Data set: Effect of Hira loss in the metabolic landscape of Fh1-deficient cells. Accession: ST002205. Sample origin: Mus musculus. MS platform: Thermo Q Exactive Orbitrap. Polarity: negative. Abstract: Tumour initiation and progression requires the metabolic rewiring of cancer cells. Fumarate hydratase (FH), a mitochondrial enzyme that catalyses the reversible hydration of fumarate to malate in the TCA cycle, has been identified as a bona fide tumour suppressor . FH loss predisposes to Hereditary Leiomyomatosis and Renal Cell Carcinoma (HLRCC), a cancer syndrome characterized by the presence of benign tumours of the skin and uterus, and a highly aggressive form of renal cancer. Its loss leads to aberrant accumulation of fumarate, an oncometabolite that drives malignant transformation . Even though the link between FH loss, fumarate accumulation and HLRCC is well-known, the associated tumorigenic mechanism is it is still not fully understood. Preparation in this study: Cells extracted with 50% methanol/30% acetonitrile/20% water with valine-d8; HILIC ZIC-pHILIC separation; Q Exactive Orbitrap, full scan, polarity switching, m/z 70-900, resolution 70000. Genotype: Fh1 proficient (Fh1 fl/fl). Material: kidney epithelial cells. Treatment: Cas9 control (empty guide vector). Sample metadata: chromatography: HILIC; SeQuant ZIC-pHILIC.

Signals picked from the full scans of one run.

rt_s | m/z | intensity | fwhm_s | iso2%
719 | 488.878 | 4.7e5 | 25 | -
719 | 133.007 | 4.3e5 | 7 | -
719 | 132.974 | 3.3e5 | 5 | -
719 | 336.063 | 2.3e5 | 10 | -
719 | 167.852 | 1.9e5 | 169 | -
720 | 610.801 | 8.4e5 | 31 | -
720 | 357.000 | 4.7e5 | 22 | -
720 | 510.861 | 2.5e5 | 31 | -
720 | 513.823 | 2.3e5 | 5 | -
720 | 194.954 | 1.9e5 | 13 | -
720 | 97.974 | 1.4e5 | 14 | -
721 | 230.992 | 1.2e6 | 13 | -
721 | 274.026 | 1.2e6 | 8 | 42
721 | 96.966 | 4.2e5 | 10 | -
721 | 237.981 | 2.1e5 | 8 | -
721 | 125.900 | 1.8e5 | 13 | -
721 | 171.848 | 1.1e5 | 6 | -
722 | 129.092 | 9.4e5 | 36 | -
722 | 72.993 | 2.5e5 | 8 | -
722 | 586.855 | 1.8e5 | 23 | -
722 | 514.826 | 1.6e5 | 15 | -
722 | 331.948 | 1.4e5 | 8 | -
722 | 110.072 | 1.3e5 | 7 | -
722 | 308.993 | 9.0e4 | 7 | -
723 | 133.010 | 1.1e6 | 13 | -
723 | 238.977 | 5.6e5 | 13 | -
723 | 203.068 | 3.9e5 | 12 | -
723 | 96.973 | 3.9e5 | 17 | -
723 | 98.967 | 2.0e5 | 15 | -
723 | 86.025 | 1.6e5 | 294 | -
723 | 136.962 | 1.4e5 | 15 | -
723 | 445.054 | 9.9e4 | 3 | -
724 | 169.850 | 2.5e5 | 243 | -
724 | 176.944 | 1.6e5 | 17 | -
724 | 140.036 | 1.4e5 | 301 | -
724 | 109.030 | 9.9e4 | 8 | -
725 | 151.040 | 1.5e5 | 6 | -
725 | 601.989 | 1.3e5 | 38 | -
725 | 96.977 | 1.2e5 | 21 | -
725 | 148.044 | 8.8e4 | 8 | -
725 | 96.964 | 8.7e4 | 15 | -
727 | 314.906 | 4.4e5 | 49 | -
727 | 261.039 | 2.6e5 | 12 | -
727 | 219.171 | 1.9e5 | 10 | -
727 | 223.029 | 1.0e5 | 18 | -
728 | 412.883 | 5.5e5 | 48 | -
728 | 534.806 | 1.5e5 | 22 | -
728 | 122.033 | 1.1e5 | 15 | -
728 | 359.016 | 9.7e4 | 12 | -
728 | 632.783 | 9.2e4 | 9 | -
729 | 221.183 | 2.1e5 | 380 | -
729 | 172.025 | 1.8e5 | 24 | -
730 | 74.025 | 2.1e5 | 123 | -
730 | 194.956 | 1.7e5 | 16 | -
730 | 176.929 | 1.2e5 | 7 | -
730 | 608.837 | 1.0e5 | 31 | -
731 | 152.987 | 1.1e6 | 8 | -
731 | 241.012 | 7.0e5 | 9 | -
731 | 129.033 | 4.0e5 | 87 | -
731 | 266.741 | 2.0e5 | 256 | -
732 | 189.052 | 7.2e5 | 9 | -
732 | 268.740 | 1.8e5 | 267 | -
732 | 213.187 | 8.7e4 | 12 | -
734 | 98.974 | 3.8e5 | 20 | -
734 | 364.945 | 3.3e5 | 9 | -
734 | 96.973 | 3.1e5 | 31 | -
734 | 303.013 | 1.4e5 | 6 | -
734 | 323.029 | 1.4e5 | 13 | -
734 | 88.004 | 8.7e4 | 65 | -
735 | 338.989 | 8.8e5 | 9 | 13
735 | 266.959 | 5.9e5 | 10 | -
735 | 150.980 | 2.1e5 | 9 | -
735 | 268.917 | 2.1e5 | 12 | -
736 | 133.052 | 3.1e5 | 349 | -
736 | 535.039 | 2.7e5 | 10 | -
736 | 125.900 | 2.0e5 | 42 | -
737 | 309.006 | 2.2e5 | 12 | -
737 | 98.967 | 1.4e5 | 12 | -
738 | 198.992 | 1.6e5 | 57 | -
738 | 183.083 | 8.4e4 | 146 | -
739 | 289.034 | 6.2e5 | 14 | -
739 | 387.011 | 1.9e5 | 12 | -
741 | 480.983 | 7.4e5 | 12 | -
741 | 176.927 | 3.0e5 | 12 | -
741 | 289.116 | 2.1e5 | 8 | -
741 | 591.046 | 9.5e4 | 8 | -
742 | 282.021 | 7.2e5 | 8 | -
742 | 663.027 | 3.2e5 | 8 | -
742 | 141.264 | 2.0e5 | 8 | -
742 | 685.008 | 1.5e5 | 7 | -
742 | 282.523 | 1.1e5 | 8 | -
742 | 782.985 | 9.3e4 | 7 | -
743 | 93.035 | 1.1e6 | 26 | -
743 | 236.984 | 2.8e5 | 58 | -
743 | 363.126 | 1.8e5 | 58 | -
743 | 259.013 | 1.5e5 | 13 | -
743 | 587.031 | 8.6e4 | 8 | -
743 | 761.003 | 8.5e4 | 8 | -
744 | 129.092 | 8.9e5 | 35 | -
744 | 268.998 | 2.0e5 | 10 | -
